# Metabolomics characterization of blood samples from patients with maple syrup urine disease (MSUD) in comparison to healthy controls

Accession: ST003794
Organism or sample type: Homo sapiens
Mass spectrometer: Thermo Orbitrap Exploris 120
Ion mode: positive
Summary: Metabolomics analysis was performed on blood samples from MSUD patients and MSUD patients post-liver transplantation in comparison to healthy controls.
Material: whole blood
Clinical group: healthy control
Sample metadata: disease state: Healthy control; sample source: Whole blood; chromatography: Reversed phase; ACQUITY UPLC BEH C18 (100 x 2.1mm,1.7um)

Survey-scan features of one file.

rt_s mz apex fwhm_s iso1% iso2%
28 568.7422 1.2e6 1 - -
28 584.7162 1.1e6 1 - -
28 652.7039 9.5e5 1 - -
28 586.7136 9.3e5 1 - -
28 552.7683 9.0e5 1 - -
28 570.7397 8.3e5 1 - -
28 636.7296 7.6e5 1 - -
28 654.7015 7.1e5 1 - -
28 223.0245 6.6e5 2 - -
28 554.7656 5.1e5 1 - -
28 436.7623 5.0e5 1 - -
28 470.8041 5.0e5 1 - -
28 788.6775 4.6e5 1 - -
28 694.6846 3.7e5 2 - -
28 764.6681 3.1e5 1 - -
28 688.7417 2.6e5 1 - -
28 846.6325 2.6e5 1 - -
28 126.9208 2.0e5 2 - -
29 400.8193 1.6e6 1 - -
29 486.7783 1.3e6 1 - -
29 468.8069 1.1e6 1 - -
29 402.8167 8.4e5 1 - -
29 574.6874 7.7e5 1 - -
29 558.7134 7.3e5 1 - -
29 448.7411 7.2e5 1 - -
29 644.6723 6.8e5 1 - -
29 384.8454 5.9e5 1 - -
29 728.6339 5.9e5 1 - -
29 642.6751 5.6e5 1 - -
29 316.8579 4.7e5 2 - -
29 450.7383 4.6e5 1 - -
29 744.6089 4.3e5 1 - -
29 786.5920 4.2e5 1 - -
29 628.6980 3.8e5 1 - -
29 420.7885 3.8e5 1 - -
29 696.6840 3.8e5 2 - -
29 686.6549 3.6e5 1 - -
29 452.8330 3.1e5 1 - -
29 770.6175 3.1e5 1 - -
29 442.1919 2.8e5 4 - -
29 778.6485 2.8e5 1 - -
29 386.8426 2.5e5 1 - -
29 378.8245 2.1e5 1 - -
29 232.8966 1.5e6 2 - -
29 171.0530 1.5e6 2 - -
29 231.9885 1.3e6 2 - -
29 506.6997 1.3e6 1 - -
29 474.7519 1.2e6 2 - -
29 476.7494 1.2e6 1 - -
29 348.8058 1.2e6 2 - -
29 508.6972 1.1e6 2 - -
29 390.7906 1.1e6 2 - -
29 332.8319 9.8e5 2 - -
29 284.8138 9.1e5 2 - -
29 576.6845 8.4e5 1 - -
29 196.8570 8.2e5 2 - -
29 560.7108 8.1e5 1 - -
29 350.8034 7.4e5 2 - -
29 718.6051 7.0e5 1 - -
29 650.6178 6.5e5 1 - -
29 364.7798 5.9e5 1 - -
29 458.7783 5.7e5 1 - -
29 634.6436 5.6e5 1 - -
29 468.7178 5.4e5 1 - -
29 193.0350 5.3e5 3 - -
29 734.5790 5.1e5 1 - -
29 460.7758 5.0e5 1 - -
29 334.8294 4.9e5 2 - -
29 438.7124 4.8e5 1 - -
29 440.7096 4.7e5 1 - -
29 702.6305 4.7e5 1 - -
29 626.7016 4.7e5 1 - -
29 632.6463 4.2e5 1 - -
29 760.5873 4.0e5 1 - -
29 582.6292 3.9e5 1 - -
29 676.6231 3.7e5 1 - -
29 710.5735 3.7e5 1 - -
29 514.6419 3.4e5 1 - -
29 636.6408 3.1e5 1 - -
29 716.6077 2.9e5 1 - -
29 169.0947 2.8e5 4 - -
29 198.8544 2.7e5 2 - -
29 252.8658 2.6e5 1 - -
29 155.0791 2.6e5 4 - -
29 376.8139 2.5e5 1 - -
29 310.8369 2.4e5 1 - -
29 216.9226 1.5e5 1 - -
29 482.6944 1.4e6 1 - -
29 212.0796 1.2e6 1 - -
29 194.0326 1.1e6 2 - -
29 466.7204 1.1e6 1 - -
29 227.1156 1.1e6 1 - -
29 498.6684 9.6e5 2 - -
29 338.7770 9.5e5 2 - -
29 480.6972 9.5e5 2 - -
29 464.7232 9.1e5 1 - -
29 216.0146 8.9e5 2 - -
29 496.6710 8.6e5 1 - -
29 340.7744 8.1e5 2 - -
29 392.7878 7.4e5 2 - -
29 484.6918 7.3e5 1 - -
29 211.1416 7.1e5 1 - -
29 322.8031 6.6e5 2 - -
29 566.6559 6.0e5 1 - -
29 354.7510 6.0e5 2 - -
29 550.6819 5.8e5 1 - -
29 324.8004 5.4e5 1 - -
29 564.6585 5.1e5 1 - -
29 356.7484 5.1e5 1 - -
29 500.6656 5.1e5 1 - -
29 234.8938 4.9e5 2 - -
29 556.6268 4.6e5 1 - -
29 776.5631 4.5e5 1 - -
29 548.6849 4.4e5 1 - -
29 640.5886 4.2e5 1 - -
29 624.6147 4.1e5 1 - -
29 568.6529 4.0e5 1 - -
29 692.6023 3.9e5 1 - -
29 151.9511 3.6e5 2 - -
29 626.6120 3.5e5 1 - -
29 666.5936 3.4e5 1 - -
29 642.5861 3.2e5 1 - -
29 724.5512 3.1e5 1 - -
29 374.8165 3.0e5 1 - -
29 766.5345 2.8e5 1 - -
29 554.6299 2.8e5 1 - -
29 782.5091 2.7e5 1 - -
29 161.1284 2.7e5 2 - -
29 608.6415 2.7e5 1 - -
29 726.5483 2.6e5 1 - -
29 810.5103 2.4e5 1 - -
29 205.1546 2.2e5 1 - -
29 180.8831 2.1e5 2 - -
29 616.6725 2.0e5 1 - -
29 98.9201 2.0e5 2 - -
29 844.5491 1.6e5 1 - -
29 86.9088 1.3e5 3 - -
29 238.8417 1.4e6 2 - -
29 398.7329 1.3e6 1 - -
29 174.1237 1.2e6 2 - -
29 414.7069 1.1e6 1 - -
29 237.0830 1.0e6 1 - -
29 222.0292 9.8e5 2 - -
29 396.7356 9.7e5 1 - -
29 472.6655 9.4e5 1 - -
29 412.7096 9.0e5 1 - -
29 240.8389 8.7e5 2 - -
29 238.0777 7.4e5 1 - -
29 382.7590 6.9e5 1 - -
29 488.6395 6.8e5 1 - -
29 474.6629 6.4e5 1 - -
29 120.1021 6.4e5 1 - -
29 416.7043 6.4e5 1 - -
29 470.6682 6.1e5 1 - -
29 400.7303 5.7e5 1 - -
29 490.6368 5.5e5 1 - -
29 208.0483 4.9e5 1 - -
29 458.6890 4.9e5 1 - -
29 380.7617 4.7e5 1 - -
29 178.0587 4.6e5 2 - -
29 540.6530 4.6e5 1 - -
29 486.6422 4.5e5 1 - -
29 206.0552 3.6e5 1 - -
29 316.7687 3.4e5 1 - -
29 542.6504 3.1e5 1 - -
29 306.8292 3.1e5 1 - -
29 558.6242 3.1e5 1 - -
29 552.6795 3.1e5 1 - -
29 450.7471 3.1e5 1 - -
29 538.6562 3.0e5 1 - -
29 348.7170 3.0e5 1 - -
29 630.5595 2.7e5 1 - -
29 714.5214 2.7e5 1 - -
29 632.5571 2.6e5 1 - -
29 430.6808 2.6e5 1 - -
29 381.1674 2.6e5 5 - -
29 716.5191 2.6e5 1 - -
29 428.6836 2.3e5 1 - -
29 308.8263 2.3e5 1 - -
29 532.7114 2.2e5 1 - -
29 260.8081 2.1e5 1 - -
29 286.7844 2.1e5 2 - -
29 476.6605 2.1e5 1 - -
30 330.7455 9.9e5 2 - -
30 328.7482 8.2e5 2 - -
30 181.9616 7.4e5 2 - -
30 314.7715 6.7e5 2 - -
30 456.6917 6.4e5 1 - -
30 312.7743 6.4e5 1 - -
30 462.6366 6.3e5 1 - -
30 404.6780 6.2e5 2 - -
30 346.7194 6.0e5 2 - -
30 402.6807 5.6e5 1 - -
30 406.6754 4.8e5 1 - -
30 478.6107 4.7e5 1 - -
30 165.9667 4.6e5 1 - -
30 454.6945 4.5e5 1 - -
30 332.7430 4.3e5 1 - -
30 386.7068 4.3e5 1 - -
30 390.7015 4.0e5 2 - -
30 165.9877 3.9e5 2 - -
30 214.8499 3.6e5 3 - -
30 532.6218 3.2e5 1 - -
30 372.7302 2.8e5 2 - -
30 80.9479 2.5e5 3 - -
30 210.9706 1.7e5 1 - -
30 212.8518 1.5e6 4 - -
30 208.9725 8.7e5 2 - -
30 388.7041 8.3e5 1 - -
30 446.6628 5.9e5 1 - -
30 464.6341 5.5e5 1 - -
30 241.0084 4.9e5 1 - -
30 191.0403 3.7e5 2 - -
30 536.5689 2.9e5 1 - -
30 298.9180 2.4e5 2 - -
30 414.8353 1.9e5 1 - -
30 198.8760 1.5e5 3 - -
30 336.6906 1.5e6 2 - -
30 260.7608 1.5e6 2 - -
30 470.5791 1.4e6 1 - -
30 306.7398 1.4e6 1 - -
30 98.9190 1.4e6 2 - -
30 380.6724 1.1e6 1 - -
30 196.8778 1.1e6 4 - -
30 334.6934 1.0e6 2 - -
30 338.6879 1.0e6 1 - -
30 512.5638 7.9e5 1 - -
30 288.7687 7.6e5 1 - -
30 324.7112 7.1e5 1 - -
30 392.6520 7.0e5 1 - -
30 510.5666 6.7e5 1 - -
30 83.0217 6.3e5 1 - -
30 514.5610 6.2e5 1 - -
30 296.9207 5.8e5 2 - -
30 466.5846 5.8e5 1 - -
30 195.9772 5.5e5 2 - -
30 410.6231 5.3e5 1 - -
30 586.4964 5.3e5 1 - -
30 604.4680 5.2e5 1 - -
30 398.6438 5.0e5 1 - -
30 434.6367 4.9e5 1 - -
30 192.9986 4.7e5 2 - -
30 175.1189 4.6e5 2 - -
30 412.6205 4.6e5 1 - -
30 180.9039 4.6e5 4 - -
30 254.0190 4.5e5 3 - -
30 600.4731 4.2e5 1 - -
30 542.5146 4.1e5 1 - -
30 201.9337 3.7e5 2 - -
30 354.8794 3.7e5 2 - -
30 360.7040 3.5e5 1 - -
30 524.5432 3.0e5 1 - -
30 291.9748 3.0e5 2 - -
30 340.6854 2.9e5 1 - -
30 474.5736 2.8e5 1 - -
30 356.8766 2.7e5 1 - -
30 424.6544 2.7e5 1 - -
30 123.5944 2.5e5 2 - -
30 606.4652 2.5e5 1 - -
30 209.9565 2.4e5 2 - -
30 408.6259 2.3e5 1 - -
30 328.7690 2.1e5 2 - -
30 308.7843 2.1e5 1 - -
30 98.9957 2.1e5 1 - -
30 346.7404 2.1e5 2 - -
30 238.0451 2.0e5 3 - -
30 370.8532 2.0e5 1 - -
30 338.9052 2.0e5 1 - -
30 230.9432 2.0e5 3 - -
30 330.7663 1.9e5 1 - -
30 354.0246 1.9e5 1 - -
30 404.6988 1.9e5 1 - -
30 340.9026 1.9e5 1 - -
30 176.8940 1.8e5 2 - -
30 185.9597 1.8e5 2 - -
30 488.7679 1.6e5 1 - -
30 402.7015 1.6e5 1 - -
30 428.8122 1.6e5 1 - -
30 412.8380 1.6e5 1 - -
30 266.9312 1.5e5 1 - -
30 252.1629 1.5e5 1 - -
30 239.9202 1.5e5 1 - -
30 209.0123 1.5e5 2 - -
30 269.9098 1.3e5 1 - -
30 418.6753 1.2e5 1 - -
30 452.6079 1.5e6 1 - -
30 188.8253 1.4e6 2 - -
30 394.6492 1.4e6 1 - -
30 468.5817 1.2e6 1 - -
30 378.6752 1.2e6 1 - -
30 172.8513 1.1e6 2 - -
30 396.6465 1.1e6 1 - -
30 436.6338 1.1e6 1 - -
30 438.6311 1.0e6 1 - -
30 174.8959 1.0e6 2 - -
30 456.6023 8.3e5 1 - -
30 528.5377 8.1e5 1 - -
30 133.0608 7.5e5 2 - -
30 472.5763 7.1e5 1 - -
30 450.6106 7.0e5 1 - -
30 526.5406 6.9e5 1 - -
30 171.0166 6.8e5 2 - -
30 376.6781 6.3e5 1 - -
30 362.7012 6.2e5 1 - -
30 243.1833 6.1e5 2 - -
30 530.5352 5.5e5 1 - -
30 544.5116 5.4e5 1 - -
30 602.4705 5.3e5 1 - -
30 440.6283 5.0e5 1 - -
30 180.0033 4.9e5 2 - -
30 228.8129 4.7e5 1 - -
30 167.0218 4.6e5 2 - -
30 546.5092 4.6e5 1 - -
30 584.4991 4.6e5 1 - -
30 364.6983 4.5e5 1 - -
30 286.7716 4.5e5 1 - -
30 382.6698 4.4e5 1 - -
30 588.4936 4.4e5 1 - -
30 230.8100 4.2e5 2 - -
30 660.4294 3.9e5 1 - -
30 496.5901 3.9e5 1 - -
30 420.6599 3.8e5 1 - -
30 494.5931 3.6e5 1 - -
30 308.7372 3.5e5 1 - -
30 246.9171 3.5e5 2 - -
30 532.5324 3.4e5 1 - -
30 676.4030 3.4e5 1 - -
30 422.6569 3.3e5 1 - -
30 290.7657 3.1e5 1 - -
30 155.0427 3.0e5 2 - -
30 570.5221 3.0e5 1 - -
30 458.5998 3.0e5 1 - -
30 484.5558 2.9e5 1 - -
30 486.5531 2.8e5 1 - -
30 190.8231 2.5e5 2 - -
30 618.4444 2.5e5 1 - -
30 568.5256 2.5e5 1 - -
30 344.7428 2.4e5 2 - -
30 309.0582 2.3e5 2 - -
30 366.6956 2.3e5 1 - -
30 306.7870 2.2e5 1 - -
30 245.1803 2.1e5 1 - -
30 174.8488 2.0e5 1 - -
30 253.9358 2.0e5 1 - -
30 276.0009 1.8e5 2 - -
30 410.8736 1.8e5 1 - -
30 158.0214 1.7e5 1 - -
30 193.9826 1.7e5 2 - -
31 276.9851 6.9e5 2 - -
31 245.9541 6.8e5 2 - -
31 319.8866 5.0e5 1 - -
31 261.9280 4.8e5 2 - -
31 261.0112 3.9e5 1 - -
31 368.8888 3.9e5 1 - -
31 350.9176 3.8e5 1 - -
31 334.9438 3.4e5 1 - -
31 303.9127 3.3e5 1 - -
31 366.8915 3.3e5 1 - -
31 278.9824 3.1e5 1 - -
31 352.9149 2.9e5 1 - -
31 321.8842 2.7e5 1 - -
31 336.9409 2.6e5 1 - -
31 393.8192 2.4e5 1 - -
31 399.0900 2.3e5 1 - -
31 335.8606 2.3e5 1 - -
31 395.8164 2.1e5 1 - -
31 377.8450 1.9e5 1 - -
31 232.8072 1.9e5 1 - -
31 142.0475 1.9e5 2 - -
31 225.9703 1.6e5 1 - -
31 168.0057 1.2e5 1 - -
31 207.9982 1.3e6 1 - -
31 223.9721 1.0e6 2 - -
31 134.0449 9.0e5 2 - -
31 186.0163 6.4e5 2 - -
31 338.9853 4.6e5 1 - -
31 235.0214 4.2e5 2 - -
31 158.9220 3.9e5 2 - -
31 229.9801 3.6e5 2 - -
31 272.9773 3.3e5 2 - -
31 192.0242 2.4e5 2 - -
31 257.0033 2.3e5 1 - -
31 140.0683 2.0e5 2 - -
31 236.0407 1.7e5 1 - -
31 263.0082 1.2e5 1 - -
31 169.0584 1.5e6 1 - -
31 214.0588 1.5e6 2 - -
31 279.0476 9.6e5 2 9 -
31 170.0423 9.1e5 2 - -
31 188.1393 4.6e5 3 - -
31 246.1811 3.9e5 2 - -
31 152.0319 2.8e5 2 - -
31 208.9611 2.4e5 2 - -
31 323.0114 2.3e5 1 - -
31 76.0393 2.2e5 2 - -
31 192.9872 2.2e5 2 - -
31 189.1346 2.2e5 2 - -
31 177.1345 2.1e5 2 - -
31 151.0478 2.0e5 2 - -
31 298.9928 1.9e5 3 - -
